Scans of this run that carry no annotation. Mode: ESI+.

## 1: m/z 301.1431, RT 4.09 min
strong (>30%): 301.1404
medium (5-30%): 269.1821 241.9515 229.1624 213.1248 196.9578 184.9819 175.1110 170.0734 135.9454 134.9563
weak (<5%): 101.9494

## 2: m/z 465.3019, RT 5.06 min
strong (>30%): 465.3004
weak (<5%): 416.0458 382.0655 372.9651 238.7983 197.9794 182.0272 157.0975 155.9542 147.0892 143.9599 140.0679 131.0874 124.9405 93.0782 79.0204

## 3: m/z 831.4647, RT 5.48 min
strong (>30%): 831.4676
weak (<5%): 634.3416 633.3438 619.3229 449.2277 436.2174 435.2121 421.2015

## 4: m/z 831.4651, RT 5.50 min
strong (>30%): 831.4680
weak (<5%): 634.3317 633.3459 619.3315 449.2324 435.2097 421.1960

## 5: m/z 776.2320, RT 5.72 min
strong (>30%): 429.0993 371.1009 359.0247 355.0728 299.0636 285.0063 239.0944 225.0431 223.0624 199.1331 185.1172 181.1243 149.0439 125.0973 91.0572 73.0442
medium (5-30%): 373.0830 356.0719 303.0159 301.0675 283.0384 167.0570

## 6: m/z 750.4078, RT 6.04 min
strong (>30%): 711.3821 710.3862 709.3852
medium (5-30%): 695.3446 693.3494

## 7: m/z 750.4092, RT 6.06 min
strong (>30%): 711.3843 710.3882 709.3834
medium (5-30%): 695.3488 693.3543
weak (<5%): 712.3741 694.3553

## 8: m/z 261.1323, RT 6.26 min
strong (>30%): 261.1314
medium (5-30%): 235.9325 228.8978 194.0172 170.9990 162.1404 154.9470 128.0666 111.0397 102.9427 79.0172
weak (<5%): 233.9006 209.8834 190.9805 166.9962 155.9526 148.0082 119.0876 118.9529 92.9491 92.9090 89.9410

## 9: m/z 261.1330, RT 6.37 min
strong (>30%): 261.1306
medium (5-30%): 203.1506 194.0115 170.9951 166.9565 164.1043 154.9479 124.0871 116.9731 107.0495 81.0741
weak (<5%): 201.1522 189.0091 161.1055 158.9586 156.9645 140.9314 138.9502 133.9704 122.9160 115.0439 106.0721

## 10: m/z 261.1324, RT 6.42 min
strong (>30%): 261.1325
medium (5-30%): 228.8976 194.0110 170.9917 149.0972 116.9709 91.0580
weak (<5%): 246.0739 229.8901 220.8847 210.8850 206.1186 188.9985 180.9970 172.9703 155.0897 151.1180 133.0908 133.0633 132.0785 123.0467 104.9067

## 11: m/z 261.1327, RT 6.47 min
strong (>30%): 261.1311
medium (5-30%): 256.8773 233.8979 228.8985 170.9933 154.9704
weak (<5%): 246.9023 238.8774 230.8661 214.9820 196.9776 191.1489 189.0044 172.9884 164.1098 154.9556 151.9780 149.0629 137.0989 116.9729 115.9616 93.0712

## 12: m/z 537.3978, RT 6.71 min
strong (>30%): 537.3981
medium (5-30%): 282.2617
weak (<5%): 416.8265 403.0698 371.1637 346.8261 319.8109 315.9823 314.3494 306.8498 300.8679 299.3015 283.2834 282.2954 235.0489 216.9238 212.0173 187.0298 167.0089 163.0052 135.0113 85.1002

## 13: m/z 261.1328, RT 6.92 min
strong (>30%): 261.1321
medium (5-30%): 179.1143 170.9950 154.9687 116.9744 107.0477
weak (<5%): 232.1255 207.1305 190.9818 178.1625 176.0010 172.9626 164.1071 156.9601 137.0637 131.0505 126.9680 122.0586 117.9782 115.0536 107.9658 91.0528

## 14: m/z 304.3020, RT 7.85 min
strong (>30%): 212.2387 91.0513
medium (5-30%): 276.8763 262.8958 253.8811 248.8792 245.8533 228.8748 218.8977 206.8855 201.8868 198.8841 196.8749 192.8763 188.8878 179.8839 178.9638 176.8634 167.8892 166.9663 124.9345 99.8776

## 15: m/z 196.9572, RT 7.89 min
strong (>30%): 152.9663 134.9569 119.9640
medium (5-30%): 178.9479 172.9859 172.9582 160.9706 156.0253 155.9424 150.9527 149.9553 141.9250 137.9750 137.0113 132.9030 114.9408 101.9488 97.0072 93.9687 86.9381 85.9409 72.9349

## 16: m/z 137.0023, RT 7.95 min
strong (>30%): 104.0143 95.9984 95.0089 86.9927
medium (5-30%): 125.0117 116.0062 97.0054 87.9968 86.0023 77.9867 76.9981

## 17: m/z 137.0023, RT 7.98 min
strong (>30%): 104.0142 95.9986 95.0094 86.9926
medium (5-30%): 125.0095 116.0066 107.0020 97.0002 86.0024 78.9930 77.9864
weak (<5%): 105.0037 99.0058

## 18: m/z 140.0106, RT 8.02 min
strong (>30%): 124.9641 99.0028 97.0071 80.9931
medium (5-30%): 127.9593 125.0001 123.9719 120.9839 119.0146 118.0140 117.0118 116.9718 110.0089 109.0186 108.9991 106.9916 105.9675 90.9862 90.9097 88.9963 78.9963 72.9768

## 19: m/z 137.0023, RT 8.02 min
strong (>30%): 104.0150 95.9989 95.0091 86.9917 77.9867
medium (5-30%): 125.0115 116.0068 97.0031 87.9282 86.0035
weak (<5%): 109.9859 105.0049 102.9508 100.9879 99.0041 87.9975

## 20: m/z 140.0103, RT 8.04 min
strong (>30%): 99.0028 97.0067 80.9910 78.9948
medium (5-30%): 132.9960 125.9739 125.0006 124.9639 120.9909 118.9990 117.0097 111.9935 110.0089 109.9817 100.9935 99.9769 97.9950 96.9709 90.9679 88.9946 88.9698 79.0128

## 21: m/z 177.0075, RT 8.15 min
strong (>30%): 104.0144 95.0094
medium (5-30%): 147.0061 138.0021 126.0082 125.0125 118.0006 117.0042 116.0049 108.9955 105.0128 97.0040 96.0060 87.9945 86.9955 86.0025 76.9976
weak (<5%): 159.0053 146.0066 77.9920

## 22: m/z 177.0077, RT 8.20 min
strong (>30%): 104.0146 95.0091
medium (5-30%): 147.0053 126.0103 125.0108 117.9991 117.0040 116.0067 108.9963 105.0148 97.0050 96.0065 87.9948 86.9961 86.0032
weak (<5%): 174.9845 98.0010 76.9960

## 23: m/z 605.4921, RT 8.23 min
strong (>30%): 545.4905 170.9592 152.9482
medium (5-30%): 575.4761 566.4825 565.9738 546.4915 545.9904 545.9505 528.9944 453.9517 433.9470 247.9297 188.9698 173.9470 172.9575 171.9638 168.9607 155.9338 150.9531 137.9227 136.9256

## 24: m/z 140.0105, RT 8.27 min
strong (>30%): 99.0047 97.0078 88.9906
medium (5-30%): 125.0032 124.9645 122.9838 118.9853 117.0129 116.9885 111.9565 108.9925 104.9626 101.9985 98.0232 95.9652 92.9897 90.9905 80.9916 78.9952
weak (<5%): 120.9797

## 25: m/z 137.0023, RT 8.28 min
strong (>30%): 104.0144 95.9983 95.0096 86.9918 77.9855
medium (5-30%): 133.0247 125.0137 118.0003 116.0062 111.0062 105.0095 102.9527 100.9361 98.0032 97.0057 95.0879 88.9150 88.0553 86.0031 85.9903 78.9970 76.9933

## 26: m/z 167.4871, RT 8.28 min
strong (>30%): 152.9676 134.9568 134.9197 108.0179 100.0014
medium (5-30%): 157.0143 152.9319 151.9965 150.9539 139.9245 138.9916 138.0191 123.9911 116.9093 109.0058 101.9984 100.9423 97.0066 95.0081 90.9492 79.0225 79.0063

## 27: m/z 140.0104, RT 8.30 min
strong (>30%): 99.0012 97.0064
medium (5-30%): 126.9891 125.9739 125.0015 124.9662 122.9864 122.9665 115.0167 110.0074 105.0102 101.9913 101.0143 97.9935 88.9927 80.9776 78.9966 77.9910
weak (<5%): 106.9510 93.9861

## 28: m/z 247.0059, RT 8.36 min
strong (>30%): 187.0027 186.9283 168.9912 159.0075 143.0122
medium (5-30%): 247.0078 189.9195 171.9057 168.9166 161.0265 153.8939 144.9329 143.9836 140.9964 125.9729 125.0024 108.9085 99.0019 97.0064 90.9068
weak (<5%): 169.0717 157.0136

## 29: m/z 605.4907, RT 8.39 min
strong (>30%): 545.4900 170.9590
medium (5-30%): 575.9836 575.4905 545.9853 536.9902 536.4860 462.9820 321.9307 247.9301 188.9697 186.9724 183.8242 173.9448 172.9558 171.9606 170.9351 155.9351 154.9465 152.9465 137.9245
weak (<5%): 319.9461

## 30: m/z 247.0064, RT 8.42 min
strong (>30%): 187.0024 168.9919 159.0077 143.9858 143.0132
medium (5-30%): 189.9146 186.9275 185.0091 171.9794 171.9050 168.9174 153.8947 140.9974 125.9723 125.0020 90.9040
weak (<5%): 169.9271 137.0303 118.9105

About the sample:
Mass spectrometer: Maxis II HD Bruker q-TOF
Run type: standard
Title: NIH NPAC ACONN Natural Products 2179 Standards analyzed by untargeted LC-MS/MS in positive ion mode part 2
